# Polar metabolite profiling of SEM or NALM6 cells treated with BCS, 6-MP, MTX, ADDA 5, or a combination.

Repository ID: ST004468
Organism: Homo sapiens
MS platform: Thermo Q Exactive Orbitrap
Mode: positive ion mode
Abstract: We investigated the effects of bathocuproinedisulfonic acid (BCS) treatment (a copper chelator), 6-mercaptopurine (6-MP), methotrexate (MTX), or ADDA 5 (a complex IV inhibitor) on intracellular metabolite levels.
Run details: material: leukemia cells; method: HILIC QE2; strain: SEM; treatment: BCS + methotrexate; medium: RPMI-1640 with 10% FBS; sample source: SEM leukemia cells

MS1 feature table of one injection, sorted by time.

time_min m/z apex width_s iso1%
10.41 757.087 4.5e5 12 -
10.41 259.056 3.9e5 13 -
10.41 215.066 3.8e5 28 -
10.41 286.055 3.2e5 23 -
10.41 360.113 3.0e5 19 -
10.41 187.071 2.6e5 29 -
10.41 323.080 2.6e5 28 -
10.41 229.082 2.6e5 53 -
10.41 335.108 2.6e5 41 -
10.41 129.018 2.4e5 21 -
10.41 491.090 2.4e5 44 -
10.41 215.016 2.2e5 10 -
10.41 429.125 2.0e5 71 -
10.41 134.045 2.0e5 26 -
10.41 256.030 2.0e5 12 -
10.41 304.085 1.8e5 20 -
10.41 167.034 1.8e5 62 -
10.41 270.102 1.7e5 15 -
10.41 419.093 1.7e5 22 -
10.41 88.039 1.6e5 19 -
10.41 375.103 1.6e5 63 -
10.41 413.082 1.6e5 15 -
10.44 173.056 1.3e6 18 -
10.44 351.103 1.0e6 22 17
10.44 338.119 9.0e5 19 -
10.44 365.069 4.6e5 18 -
10.44 235.092 4.2e5 19 -
10.44 177.066 4.2e5 19 -
10.44 209.077 3.9e5 16 -
10.44 234.061 3.5e5 22 -
10.44 274.055 3.1e5 21 -
10.44 310.124 2.6e5 12 -
10.44 290.098 2.5e5 59 -
10.44 426.124 2.5e5 23 -
10.44 397.108 2.4e5 18 -
10.44 235.056 2.3e5 29 -
10.44 284.097 2.1e5 25 -
10.44 422.140 1.6e5 9 -
10.46 332.061 1.9e6 28 15
10.46 390.064 1.5e6 27 14
10.46 368.082 9.1e5 27 -
10.46 213.048 8.8e5 13 -
10.46 415.119 6.2e5 19 -
10.46 128.034 5.9e5 51 -
10.46 248.076 5.2e5 40 -
10.46 290.087 5.1e5 21 -
10.46 155.045 4.8e5 25 -
10.46 307.077 4.6e5 18 -
10.46 373.087 2.7e5 19 -
10.46 309.092 2.5e5 28 -
10.46 272.076 2.2e5 40 -
10.46 343.076 2.0e5 29 -
10.46 349.135 2.0e5 12 -
10.46 272.088 2.0e5 34 -
10.46 267.061 1.8e5 12 -
10.46 186.062 1.7e5 10 -
10.46 478.130 1.5e5 16 -
10.46 396.113 1.5e5 19 -
10.48 351.043 1.1e6 13 -
10.48 285.071 8.9e5 18 -
10.48 164.055 6.5e5 13 -
10.48 349.054 6.1e5 13 -
10.48 344.058 4.0e5 19 -
10.48 140.034 3.6e5 25 -
10.48 348.070 3.1e5 16 -
10.48 142.050 3.0e5 84 -
10.48 379.097 2.9e5 25 -
10.48 200.056 2.5e5 43 -
10.48 212.056 2.3e5 38 -
10.48 240.050 2.3e5 25 -
10.48 364.087 2.3e5 26 -
10.48 182.045 2.2e5 40 -
10.48 323.060 1.9e5 34 -
10.48 193.082 1.9e5 13 -
10.48 330.093 1.8e5 24 -
10.48 345.043 1.7e5 21 -
10.48 392.129 1.6e5 24 -
10.48 300.071 1.6e5 30 -
10.48 245.066 1.6e5 34 -
10.48 114.055 1.6e5 21 -
10.48 311.108 1.6e5 79 -
10.48 345.092 1.6e5 57 -
10.51 244.045 1.3e6 13 -
10.51 206.066 9.6e5 15 -
10.51 248.124 9.6e5 32 -
10.51 137.046 7.0e5 13 -
10.51 236.124 6.1e5 18 -
10.51 160.061 5.1e5 26 -
10.51 273.071 5.0e5 21 -
10.51 305.050 3.0e5 24 -
10.51 460.120 2.4e5 24 -
10.51 314.050 2.3e5 28 -
10.51 571.125 2.0e5 12 -
10.51 113.023 2.0e5 28 -
10.53 158.045 6.7e5 18 -
10.53 350.119 6.6e5 16 -
10.53 141.018 3.4e5 15 -
10.53 247.056 3.2e5 16 -
10.53 393.113 2.1e5 43 -
10.53 277.066 1.9e5 16 -
10.53 560.136 1.7e5 37 -
10.53 338.341 1.5e5 79 -
10.56 168.029 9.6e5 13 -
10.56 221.077 8.3e5 50 -
10.56 226.056 5.3e5 12 -
10.56 186.040 4.2e5 13 -
10.56 234.108 4.0e5 21 -
10.56 262.103 3.2e5 35 -
10.56 607.101 3.1e5 13 -
10.56 169.013 2.5e5 7 -
10.56 335.097 2.1e5 54 -
10.58 218.077 5.2e5 13 -
10.58 439.020 2.1e5 10 -
10.58 200.067 1.9e5 15 -
10.58 531.158 1.9e5 50 -
10.58 143.045 1.7e5 116 -
10.58 317.061 1.6e5 13 -
10.61 378.103 2.2e5 69 -
10.63 364.098 1.9e6 43 -
10.63 340.087 1.9e6 6 -
10.63 213.087 1.7e6 6 -
10.63 138.055 1.7e6 6 -
10.63 260.076 1.7e6 18 -
10.63 198.076 1.6e6 6 -
10.63 180.066 1.5e6 6 -
10.63 214.071 1.5e6 6 -
10.63 239.066 1.5e6 6 -
10.63 289.055 1.3e6 6 -
10.63 288.071 1.1e6 9 -
10.63 247.092 1.1e6 7 -
10.63 203.066 1.0e6 25 -
10.63 259.092 9.0e5 6 -
10.63 195.077 8.4e5 6 -
10.63 242.066 8.1e5 6 -
10.63 233.077 8.0e5 6 -
10.63 230.113 8.0e5 25 -
10.63 217.082 7.9e5 6 -
10.63 204.087 7.7e5 6 -
10.63 168.066 6.5e5 6 -
10.63 268.102 5.8e5 57 -
10.63 129.066 5.8e5 6 -
10.63 185.056 5.7e5 6 -
10.63 203.103 5.7e5 6 -
10.63 245.113 5.5e5 10 -
10.63 407.129 5.1e5 4 -
10.63 415.098 5.1e5 7 -
10.63 405.113 4.9e5 32 -
10.63 171.040 4.7e5 22 -
10.63 148.080 4.6e5 6 -
10.63 219.098 4.5e5 10 -
10.63 153.066 4.3e5 6 -
10.63 387.103 4.2e5 24 -
10.63 361.124 4.0e5 6 -
10.63 201.087 3.9e5 6 -
10.63 423.124 3.9e5 65 -
10.63 404.129 3.8e5 27 -
10.63 389.119 3.6e5 6 -
10.63 246.061 3.6e5 34 -
10.63 137.035 3.4e5 19 -
10.63 408.113 3.2e5 63 -
10.63 377.118 3.1e5 41 -
10.63 358.098 3.0e5 34 -
10.63 223.092 3.0e5 57 -
10.63 222.097 2.8e5 9 -
10.63 212.103 2.8e5 37 -
10.63 167.045 2.5e5 24 -
10.63 227.066 2.4e5 22 -
10.63 494.125 2.3e5 13 -
10.63 353.119 2.2e5 25 -
10.63 307.113 2.2e5 38 -
10.63 224.055 1.9e5 12 -
10.63 124.087 1.8e5 120 -
10.63 497.126 1.7e5 96 -
10.63 181.061 1.6e5 13 -
10.63 89.071 1.5e5 13 -
10.63 436.108 1.5e5 15 -
10.66 337.087 1.4e6 51 15
10.66 314.075 2.8e5 18 -
10.68 201.051 2.5e5 16 -
10.71 371.129 1.3e6 34 13
10.71 484.096 4.4e5 15 -
10.71 332.108 3.5e5 27 -
10.71 345.056 3.2e5 19 -
10.71 209.003 2.0e5 25 -
10.71 248.087 1.8e5 15 -
10.71 183.040 1.7e5 16 -
10.73 435.124 2.1e5 49 -
10.76 335.073 1.0e6 12 13
10.76 283.019 2.5e5 12 -
10.76 357.055 2.4e5 10 -
10.78 172.024 3.8e5 19 -
10.78 626.119 3.0e5 15 -
10.78 243.026 2.2e5 15 -
10.78 353.107 2.1e5 52 -
10.78 375.090 2.0e5 43 -
10.78 347.060 2.0e5 15 -
10.78 220.093 1.6e5 47 -
10.80 264.071 7.4e5 41 -
10.80 154.098 6.0e5 50 -
10.80 112.087 5.8e5 46 -
10.80 184.066 4.1e5 37 -
10.80 206.114 3.3e5 19 -
10.80 475.095 2.8e5 30 36
10.80 467.115 2.3e5 33 -
10.80 481.130 2.0e5 53 -
10.80 445.108 1.5e5 28 -
10.83 319.077 1.6e6 15 12
10.83 277.103 1.3e6 6 -
10.83 367.098 9.5e5 57 -
10.83 280.066 7.5e5 15 -
10.83 306.082 6.2e5 55 -
10.83 295.077 5.4e5 13 -
10.83 338.071 4.4e5 58 -
10.83 289.055 4.3e5 6 -
10.83 390.102 3.5e5 34 -
10.83 294.129 1.6e5 16 -
10.85 598.000 1.0e6 25 25
10.85 448.120 6.3e5 63 -
10.85 203.053 3.0e5 10 -
10.85 223.075 2.5e5 12 -
10.85 279.082 1.9e5 33 -
10.85 466.131 1.7e5 43 -
10.85 517.129 1.6e5 19 -
10.88 360.055 3.1e5 21 -
10.88 346.076 2.5e5 44 -
10.88 394.097 2.5e5 15 -
10.88 474.099 2.1e5 18 -
10.88 311.050 1.7e5 16 -
10.88 325.064 1.7e5 30 -
10.88 324.059 1.6e5 10 -
10.90 430.109 9.7e5 18 15
10.90 230.027 5.7e5 38 -
10.90 289.066 3.3e5 19 -
10.90 478.062 2.4e5 10 -
10.90 385.027 2.3e5 12 -
10.90 342.043 1.9e5 34 -
10.90 96.064 1.7e5 44 -
10.93 489.085 1.5e6 13 19
10.93 285.071 5.0e5 22 -
10.93 125.071 5.0e5 53 -
10.93 376.134 3.0e5 31 -
10.93 389.130 2.5e5 12 -
10.93 447.136 2.2e5 33 -
10.93 330.065 2.1e5 19 -
10.93 250.056 1.7e5 22 -
10.95 467.101 2.6e5 15 -
10.98 484.130 6.8e5 19 21
10.98 385.087 2.2e5 40 -
11.00 318.093 7.4e5 18 13
11.00 362.069 6.2e5 10 -
11.00 313.029 3.0e5 15 -
11.00 449.090 1.9e5 16 -
11.03 273.037 9.2e5 19 -
11.03 318.081 5.6e5 18 -
11.03 197.056 1.5e5 15 -
11.05 412.098 2.9e5 32 -
11.05 406.097 1.9e5 85 -
11.08 261.072 1.8e6 18 9
11.08 236.076 6.4e5 25 -
11.08 389.080 6.4e5 16 -
11.08 320.061 5.9e5 79 15
11.08 376.098 5.2e5 19 -
11.08 274.056 5.1e5 26 -
11.08 288.082 3.2e5 16 -
11.08 222.061 2.6e5 25 -
11.08 243.061 2.6e5 27 -
11.08 346.124 2.1e5 15 -
11.10 363.055 4.9e5 16 -
11.10 229.046 4.8e5 13 -
11.10 328.077 3.7e5 29 -
11.10 363.103 1.9e5 56 -
11.10 403.098 1.8e5 84 -
11.10 295.056 1.8e5 15 -
11.10 521.125 1.7e5 28 -
11.13 349.087 1.5e6 18 11
11.13 331.077 1.1e6 35 15
11.13 348.056 4.4e5 19 -
11.13 239.139 3.1e5 505 -
11.13 424.108 2.7e5 21 -
11.13 275.040 2.5e5 18 -
11.13 259.056 1.7e5 19 -
11.13 168.066 1.5e5 26 -
11.15 304.066 1.3e6 18 11
11.15 366.103 7.4e5 16 -
11.15 282.082 4.3e5 18 -
11.15 409.108 2.8e5 21 -
11.15 370.097 2.3e5 26 -
11.15 253.045 2.2e5 13 -
11.17 584.089 1.0e6 15 21
11.17 308.097 9.7e5 32 15
11.17 314.108 6.1e5 18 -
11.17 336.103 3.6e5 22 -
11.17 310.076 3.6e5 43 -
11.17 165.051 1.9e5 19 -
11.17 746.098 1.9e5 12 -
11.17 90.055 1.6e5 74 -
11.17 567.062 1.5e5 13 -
11.20 461.104 4.9e5 15 -
11.20 479.114 4.0e5 19 -
11.20 589.009 3.8e5 15 27
11.20 627.949 3.7e5 18 32
11.20 180.050 3.2e5 13 -
11.20 480.098 2.4e5 28 -
11.20 252.071 2.3e5 19 -
11.20 547.000 2.1e5 18 -
11.20 330.045 2.0e5 16 -
11.20 753.970 1.8e5 16 -
11.20 262.056 1.6e5 19 -
11.22 333.093 1.7e6 13 13
11.22 334.077 8.2e5 32 -
11.22 236.124 7.0e5 18 -
11.22 422.036 5.2e5 18 -
11.22 292.066 2.7e5 38 -
11.22 442.063 2.4e5 40 -
11.22 759.974 2.3e5 15 -
11.22 97.029 2.2e5 12 -
11.22 344.108 2.1e5 13 -
11.22 589.044 1.6e5 18 -
11.25 291.130 7.0e5 12 -
11.25 277.066 4.1e5 28 -
11.25 213.099 3.7e5 151 -
11.25 364.087 2.0e5 19 -
11.25 268.066 1.9e5 13 -
11.25 393.113 1.9e5 18 -
11.25 376.087 1.8e5 21 -
11.27 348.070 1.0e6 31 -
11.27 403.145 8.4e5 15 17
11.27 317.061 8.0e5 15 -
11.27 207.061 4.3e5 55 -
11.27 407.129 3.5e5 19 -
11.27 348.092 2.5e5 18 -
11.27 551.953 2.1e5 19 -
11.27 506.127 1.7e5 28 -
11.30 316.066 2.5e5 47 -
11.30 260.197 1.5e5 15 -
11.32 216.087 7.2e5 6 -
11.35 303.047 6.0e5 21 -
11.35 335.072 5.9e5 15 -
11.35 251.087 3.9e5 27 -
11.35 364.065 2.1e5 16 -
11.35 308.062 1.8e5 41 -
11.35 134.038 1.6e5 10 -
11.37 387.064 3.5e5 43 -
11.37 184.067 1.8e5 24 -
11.39 706.014 8.6e5 13 33
11.39 74.024 7.7e5 13 -
11.39 164.055 2.9e5 18 -
11.39 157.061 2.5e5 18 -
11.39 178.048 2.0e5 12 -
11.42 353.093 9.3e5 12 -
11.42 131.045 7.0e5 13 -
11.42 359.069 6.2e5 16 -
11.42 156.027 4.3e5 12 -
11.42 375.075 3.1e5 12 -
11.42 744.081 1.6e5 12 -
11.44 116.034 1.7e6 13 -
11.44 181.025 1.9e5 15 -
11.44 375.063 1.8e5 7 -
11.44 215.007 1.8e5 15 -
11.44 382.109 1.7e5 31 -
11.47 211.035 2.5e5 13 -
11.47 134.041 1.7e5 6 -
11.49 362.119 1.4e6 15 14
11.49 155.082 4.7e5 35 -
11.49 391.044 4.1e5 15 -
11.49 394.109 2.5e5 37 -
11.49 334.088 2.2e5 22 -
11.49 269.038 1.9e5 13 -
11.52 375.114 5.6e5 15 18
11.52 202.035 2.4e5 15 -
11.52 307.066 2.3e5 15 -
11.54 365.069 3.7e5 15 -
11.54 360.113 2.3e5 15 -
11.54 462.087 1.5e5 28 -
11.57 277.103 1.7e6 12 10
11.57 242.642 1.4e6 16 25
11.57 287.087 2.2e5 16 -
11.57 484.276 1.6e5 19 -
11.59 327.080 1.5e6 13 8
11.59 470.080 1.8e5 13 -
11.62 206.114 8.2e5 34 -
11.62 361.087 5.1e5 21 -
11.62 422.092 2.0e5 59 -
11.62 343.053 2.0e5 10 -
11.62 350.156 1.9e5 13 -
11.64 147.029 8.4e5 37 -
11.64 231.061 6.0e5 39 -
11.64 183.040 3.5e5 16 -
11.64 495.110 2.9e5 44 -
11.64 470.114 2.7e5 25 -
11.64 576.131 1.9e5 21 -
11.67 230.027 8.0e5 21 -
11.67 189.051 6.5e5 33 -
11.67 352.087 5.3e5 89 -
11.67 181.009 3.9e5 19 -
11.67 251.027 3.0e5 15 -
11.67 404.025 2.7e5 16 -
11.67 162.040 2.4e5 42 -
11.67 513.120 1.7e5 40 -
11.69 451.119 7.3e5 19 16
